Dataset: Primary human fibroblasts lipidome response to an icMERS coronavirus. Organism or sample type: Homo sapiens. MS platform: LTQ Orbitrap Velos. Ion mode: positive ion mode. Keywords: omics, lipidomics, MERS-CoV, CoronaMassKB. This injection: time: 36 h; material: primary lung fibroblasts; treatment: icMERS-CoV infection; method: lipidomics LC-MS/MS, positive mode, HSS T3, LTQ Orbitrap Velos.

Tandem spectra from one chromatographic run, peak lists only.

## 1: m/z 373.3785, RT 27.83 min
strong (>30%): 355.3048
medium (5-30%): 233.2298 246.1211 247.2515 255.2984 261.2230 273.2339 283.2489 284.1445 285.2568 288.2336 295.2393 299.3253 313.2111 315.2010 317.2225 330.2633 345.3993 356.3733 357.1651 363.9561 373.3737

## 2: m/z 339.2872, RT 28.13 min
strong (>30%): 321.3092
medium (5-30%): 83.0659 95.0949 125.0876 135.1230 251.1457 265.2320 279.1859 283.2182 303.3106
weak (<5%): 123.0376 149.1168 151.1413 205.2168 207.2520 304.2142

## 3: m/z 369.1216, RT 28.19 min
strong (>30%): 149.0450 281.0512 299.0618
medium (5-30%): 147.0658 167.0557 309.2104 340.3574 341.3603 369.1244

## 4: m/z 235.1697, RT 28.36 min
strong (>30%): 118.0663 193.1743
medium (5-30%): 98.9478 109.0504 110.9001 118.9387 131.0427 137.1765 139.0632 165.1355 175.1738 189.1823 191.2231
weak (<5%): 107.0987 113.1310 163.1355

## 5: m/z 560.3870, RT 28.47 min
strong (>30%): 475.3607 497.3983 515.5521 542.6074 543.4886
medium (5-30%): 383.4256 389.0815 397.3600 411.4074 443.3103 448.3592 455.3904 457.5046 470.8744 472.9346 476.2293 499.8591 502.3312 525.1865 541.7576 550.0894 551.2588

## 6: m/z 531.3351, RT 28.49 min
strong (>30%): 446.3979 471.3370 472.4770 473.4283 475.4527 513.4547
medium (5-30%): 121.0300 343.2603 357.4274 361.4256 370.3772 399.3999 419.5057 457.4900 468.3261 487.5858 488.3190 495.5829 496.4169 497.5439 514.3467 522.4769

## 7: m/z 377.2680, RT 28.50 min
strong (>30%): 149.0234
medium (5-30%): 102.0388 109.0981 111.1168 125.9656 128.9533 128.9639 134.9933 149.1344 328.3312 356.7540 356.7774 359.3324

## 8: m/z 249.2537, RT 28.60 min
strong (>30%): 118.0408 132.0447
medium (5-30%): 231.2780

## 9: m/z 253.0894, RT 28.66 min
strong (>30%): 151.1814 192.9646 195.0757 207.2520 217.2088 235.2686
medium (5-30%): 95.0916 127.0194 135.0977 141.1236 154.0528 161.1666 165.1758 169.1191 175.0250 196.0768 211.1151 221.2628 235.9313
weak (<5%): 68.9626 83.0491 191.2048

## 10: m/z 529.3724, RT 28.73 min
strong (>30%): 511.5069 520.5304
medium (5-30%): 109.0742 335.2377 391.4284 394.4413 444.0901 446.2704 468.4921 469.4082 471.3615 483.5045 485.4547 494.5487 512.5179 518.5114 521.4953
weak (<5%): 329.0515 442.1931 447.3629 487.2562 501.3835

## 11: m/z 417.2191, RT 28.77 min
strong (>30%): 361.1982
medium (5-30%): 319.2143 343.3276 362.2693 363.2996 375.3199 399.4352 400.3187
weak (<5%): 332.9385

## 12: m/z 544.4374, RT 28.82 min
strong (>30%): 509.3133 526.4759 527.4370
medium (5-30%): 151.0363 211.1247 379.4191 392.4513 397.4824 459.3165 460.3092 462.9829 484.3340 485.4141 486.1915 487.5048 488.3730 491.4474 497.3976 499.4069 513.1705 513.9955 535.4388

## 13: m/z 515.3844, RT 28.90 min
strong (>30%): 455.4005 457.3000 459.3391 497.4200 498.3972 507.4416
medium (5-30%): 241.2595 249.1757 252.1969 309.2750 377.4038 383.3595 384.0371 395.3044 403.3631 430.4478 433.3059 441.3712 456.2650 469.4109 489.3968 506.4843

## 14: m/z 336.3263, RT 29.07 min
strong (>30%): 97.0990 138.0756 180.1569 192.1066 206.2109 248.3027 319.2504
medium (5-30%): 111.1341 147.1269 152.0579 164.1677 166.1946 168.0055 178.1407 194.2228 208.1992 210.0927 217.2258 220.2528 222.1768 290.3211 291.2592

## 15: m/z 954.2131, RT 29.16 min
strong (>30%): 580.1864 598.2927
medium (5-30%): 339.9783 579.1703 936.4778 937.2581

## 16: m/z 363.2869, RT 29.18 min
strong (>30%): 99.1037 195.0334 247.1524 345.3708
medium (5-30%): 89.0361 133.0916 149.0702 151.0750 152.9543 177.1410 189.1503 237.1742 265.1852 279.2047 287.3396 293.3233 305.3177 307.2579 319.2786 321.1456 327.2715 335.2797

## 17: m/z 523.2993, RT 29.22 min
strong (>30%): 325.1888 401.2381
medium (5-30%): 116.9852 193.0396 221.0769 309.2472
weak (<5%): 505.4925

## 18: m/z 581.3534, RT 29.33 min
strong (>30%): 494.8998 521.3986 523.1290 525.2461 562.9910 563.7028 564.6821
medium (5-30%): 227.1751 324.3762 425.1877 443.4827 454.1671 455.6975 469.4608 480.0740 496.0614 497.4821 535.5668 536.4042 537.2408 546.4935 555.4422

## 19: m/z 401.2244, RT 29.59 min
strong (>30%): 401.2239
medium (5-30%): 283.2637 311.2945 312.2983 345.1617 346.1647
weak (<5%): 289.0969 313.3006 361.9659

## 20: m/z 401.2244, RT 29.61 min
strong (>30%): 283.2768 311.3156 312.3308 313.3885 345.2227 346.2110 384.4501 385.3234
medium (5-30%): 317.1526 342.1909 357.3526 358.0534 359.0154 367.3676
weak (<5%): 123.1004 193.1213 194.0802 347.3050

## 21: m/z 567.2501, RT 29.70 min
strong (>30%): 321.9932 549.7210 550.3713
medium (5-30%): 211.1945 312.3643 371.1506 429.2278 468.4942 482.5867 483.3946 490.2501 503.5414 504.2416 507.4194 509.3127 511.4700 521.6018 535.6817 548.6908
weak (<5%): 411.2675 552.7015 555.8008

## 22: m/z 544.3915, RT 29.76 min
strong (>30%): 457.5028 526.5189 527.3329
medium (5-30%): 267.2393 379.0420 416.8482 418.4250 437.3780 459.1922 484.1228 485.3379 486.4242 488.3044 497.5292 499.5906 501.2688 503.3830 508.5514 509.3082 528.0087 535.3965 536.3502

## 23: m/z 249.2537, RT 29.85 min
strong (>30%): 118.0876 132.1029
medium (5-30%): 160.1804 176.1051
weak (<5%): 161.1174 231.2512

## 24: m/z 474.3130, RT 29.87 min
strong (>30%): 418.3665 457.4036
medium (5-30%): 325.3228 416.3659 456.4641
weak (<5%): 413.8265

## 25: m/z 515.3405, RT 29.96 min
strong (>30%): 459.4356 497.5368 498.4742
medium (5-30%): 152.9904 173.9171 207.0381 245.1477 283.3329 329.1412 385.2520 397.3741 403.7053 411.3899 426.2815 430.0604 431.1984 434.3078 453.4982 455.4305 457.5561 473.1958 483.7419

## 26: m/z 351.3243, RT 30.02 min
strong (>30%): 333.3420
medium (5-30%): 109.1231 137.0851 149.0720 151.1986 179.1234 207.2017 235.2832 249.1520 262.3204 277.1809 291.3514 293.3256 295.3477 343.2726
weak (<5%): 113.0270 127.0317 167.1192 203.1487 306.3702

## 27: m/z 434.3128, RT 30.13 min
strong (>30%): 321.0718 322.9786 376.3116 416.3641 417.2775 426.4314
medium (5-30%): 124.9817 193.0804 210.1855 230.7707 309.3604 335.3038 348.8256 358.4293 359.3251 374.2589 377.3887 378.2342 387.9994 392.3068 398.3662 415.3415

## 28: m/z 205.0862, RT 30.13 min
strong (>30%): 107.0853 121.1012 135.1170 149.1323 162.9290 163.1128 164.9210 187.9251
medium (5-30%): 112.1114

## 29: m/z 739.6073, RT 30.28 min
strong (>30%): 665.8168 721.6031
medium (5-30%): 381.3490 399.4565 429.2618 552.4225 591.6621 600.6275 623.6034 636.2744 640.4528 641.4535 647.4004 649.3839 663.5783 676.4781 679.2579 680.3870 681.6178 682.6711 703.6865 722.5223

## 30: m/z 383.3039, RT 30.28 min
strong (>30%): 383.3015
medium (5-30%): 327.0777 354.3725 355.3762
weak (<5%): 95.0849 113.1060 218.0343 340.3594 341.3590 365.8235

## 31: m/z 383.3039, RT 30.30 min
strong (>30%): 365.3402
medium (5-30%): 123.0613 155.0913 183.2200 193.1471 195.0672 219.1996 225.1443 257.2071 266.0053 271.2242 281.2173 283.3148 299.2735 313.3830 323.3107 327.2122 339.2912 341.2101 347.3363 354.4191 366.2500

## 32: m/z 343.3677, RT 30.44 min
strong (>30%): 240.2298 269.3250 287.3251 311.3435 325.3279
medium (5-30%): 81.1082 84.1135 95.0275 96.1220 97.1340 98.0795 109.1479 110.1130 110.9991 124.1184 125.1065 137.0557 267.3279 268.3019 283.2699 293.2697 298.3321

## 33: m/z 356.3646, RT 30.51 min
strong (>30%): 338.3429
medium (5-30%): 91.0484 99.0856 142.9712 155.1694 193.2072 224.8306 282.3154 296.3305 310.3108

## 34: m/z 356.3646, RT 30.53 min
strong (>30%): 310.3774 338.4166 339.3336
medium (5-30%): 181.1007 195.0838 237.1653 297.2938 309.2793 314.2957 321.2982 328.3000
weak (<5%): 137.1200 161.1587 249.2187 268.9348 298.0629 311.3261

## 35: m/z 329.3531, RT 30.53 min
strong (>30%): 98.9839 329.3576
medium (5-30%): 106.9136 174.9921 183.0631 202.7757 209.0954 226.8871 240.9483 255.1197 268.2620

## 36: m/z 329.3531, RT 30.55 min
strong (>30%): 251.0920 253.1223 311.2133 312.1262
medium (5-30%): 98.9559 123.0779 153.1942 175.0454 177.0911 197.2469 203.2103 209.0542 252.1567 255.1439 256.2318 267.3312 269.2681 270.2558 273.2907 285.2625 293.3213 313.3369

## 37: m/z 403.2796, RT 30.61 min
strong (>30%): 329.2426
medium (5-30%): 137.0186 403.2799

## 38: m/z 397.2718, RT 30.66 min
strong (>30%): 323.2325 379.3123
medium (5-30%): 209.1148 297.3637 309.2169 337.1626 338.1114 341.3031 351.4067 353.3853 365.3072 380.3373 388.7367
weak (<5%): 136.9654 141.0859 259.1407 281.0274

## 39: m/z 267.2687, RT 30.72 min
strong (>30%): 97.0928 249.2064
medium (5-30%): 81.0207 83.0266 95.0546 109.0619 112.9909 123.0889 127.0759 137.1397 139.1054 151.2000 153.0638 165.0926 168.9982 207.1849 221.2375 225.2180 231.2423 235.2802 239.1941 250.1041

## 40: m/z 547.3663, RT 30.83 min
strong (>30%): 487.4705 529.4836 530.5046
medium (5-30%): 283.2394 371.4338 390.3749 405.3939 417.3668 463.0993 466.9060 485.6752 486.4342 489.4044 491.4825 503.5211 509.2746 516.1761 517.6650 519.5776 536.0854 538.4496 539.1719

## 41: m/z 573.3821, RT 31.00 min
strong (>30%): 515.3604 555.5175 564.7676
medium (5-30%): 334.2522 405.2110 413.1404 461.6681 475.4507 499.4645 510.5136 513.2567 514.1216 517.3638 527.5256 531.4807 537.1763 538.4579 543.8060 547.1155 554.7905 556.4681 562.2824

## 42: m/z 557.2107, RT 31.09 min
strong (>30%): 539.6175 540.2529
medium (5-30%): 183.1339 339.9893 538.5746

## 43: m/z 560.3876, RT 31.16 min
strong (>30%): 403.2034 459.2661
medium (5-30%): 347.1407 515.3280

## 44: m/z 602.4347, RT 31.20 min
strong (>30%): 515.4022 555.3774 584.5165 585.5661
medium (5-30%): 231.2358 265.1878 287.3050 333.8405 407.9329 421.3880 440.5031 453.1554 469.4193 489.4729 517.2641 518.2426 520.6183 521.9800 539.5865 542.3469 558.4500 567.7628

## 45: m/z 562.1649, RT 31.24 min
strong (>30%): 361.2849
medium (5-30%): 362.2876 403.2050 404.2070 405.2093 460.2696 461.2728 516.3307 517.3306 562.1682
weak (<5%): 128.9534 270.2427

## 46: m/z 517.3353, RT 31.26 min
strong (>30%): 404.2064 405.2097 461.2724
medium (5-30%): 348.1440 349.1471 403.2029 460.2691 517.3347

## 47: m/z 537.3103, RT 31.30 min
strong (>30%): 504.2375 519.7205 520.3474
medium (5-30%): 281.0720 282.1344 297.2289 299.0491 339.2982 375.4575 391.3850 415.3600 417.3392 431.4649 451.8586 453.1319 455.4866 459.4867 477.3763 479.2198 501.5779 521.2476
weak (<5%): 223.2699

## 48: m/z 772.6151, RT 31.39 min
strong (>30%): 133.0859 177.1125 184.0735
medium (5-30%): 97.1009 117.0909 175.0980
weak (<5%): 111.1172 221.1375

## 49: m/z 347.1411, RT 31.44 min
strong (>30%): 291.0779 347.1404
medium (5-30%): 197.0362

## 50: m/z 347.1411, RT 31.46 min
strong (>30%): 291.0711
medium (5-30%): 245.2035 289.3330 329.3486 330.3624
weak (<5%): 202.1943 305.2712

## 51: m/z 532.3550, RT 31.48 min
strong (>30%): 473.4531 476.4141 514.6866 515.4918
medium (5-30%): 123.0909 164.0629 226.0839 310.3399 373.1888 413.4325 434.3110 445.4286 447.3014 448.2164 456.2960 460.4409 469.8746 472.4356 475.5052 487.6729 496.4128 523.4468

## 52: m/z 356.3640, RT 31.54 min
strong (>30%): 338.3868
medium (5-30%): 90.0396 97.1059 185.8056 202.1743 241.1365 250.2593 270.2785 271.1615 282.2964 284.1717 292.1656 296.2136 300.3606 310.3800 312.2231 329.3704
weak (<5%): 100.0955 184.1692 314.3211

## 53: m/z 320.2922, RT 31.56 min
strong (>30%): 302.1653 303.1045
medium (5-30%): 109.0826 121.0950 161.0659 203.2585 232.2764 235.9251 250.2878 260.2705 261.2069 274.2540 276.0964 279.0244 284.2516
weak (<5%): 97.0535 167.1207 179.1734 219.1935 288.2770

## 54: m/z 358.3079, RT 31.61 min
strong (>30%): 340.2686 341.2530
medium (5-30%): 110.0475 110.9930 184.1833 186.0270 210.2555 221.1259 254.0560 256.3073 263.1534 272.1373 274.1705 277.2741 288.1746 294.1429 298.3060 300.2661 301.1588 313.3911 316.3566 318.9290

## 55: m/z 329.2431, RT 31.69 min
strong (>30%): 251.0710 252.9911 311.2007
medium (5-30%): 137.0668 175.0062 177.0479 183.1071 186.9980 197.1849 203.2520 209.1517 217.1426 219.0890 237.2012 255.1915 267.2365 269.2217 273.2340 283.3004 293.3041 298.3115 320.3067

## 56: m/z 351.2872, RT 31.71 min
strong (>30%): 333.3178
medium (5-30%): 95.1045 109.0704 123.1298 151.1286 165.1573 179.1188 183.1123 191.1937 211.2379 239.1661 240.1159 275.2916 277.3405 291.2090 315.3623 334.8983
weak (<5%): 99.0746 129.0216 141.0367 207.2595 235.1742

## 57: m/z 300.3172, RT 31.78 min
strong (>30%): 282.2992 283.1797
medium (5-30%): 132.9950 171.0244 188.9767 223.0063 240.7968 243.0921 257.1494 258.2713 259.1351 265.1137 272.1314

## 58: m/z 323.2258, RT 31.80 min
strong (>30%): 305.3802
medium (5-30%): 84.9830 95.0986 97.1085 123.1171 125.0905 137.1170 165.1494 179.1600 197.1423 239.2314 253.2587 277.3393 278.2125 287.2379 291.2379 306.3440
weak (<5%): 121.0342 153.1718 221.2756 251.2260

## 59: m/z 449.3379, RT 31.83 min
strong (>30%): 431.3918
medium (5-30%): 329.1373 371.2606 375.3271 376.4026 389.3139 391.3826 403.4383 404.3507 405.3824 406.3276 407.2566 408.3344 413.4516 432.3357 440.8214
weak (<5%): 229.1090 250.3092 351.3207 363.2130 393.4250

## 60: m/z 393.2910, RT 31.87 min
strong (>30%): 113.0779 148.9731 149.9686 150.9665 280.2433 281.2014
medium (5-30%): 71.0518 114.1226 115.0687 167.0214 168.0289 169.0936 262.1426 263.1637 279.1340 375.4091 376.3847
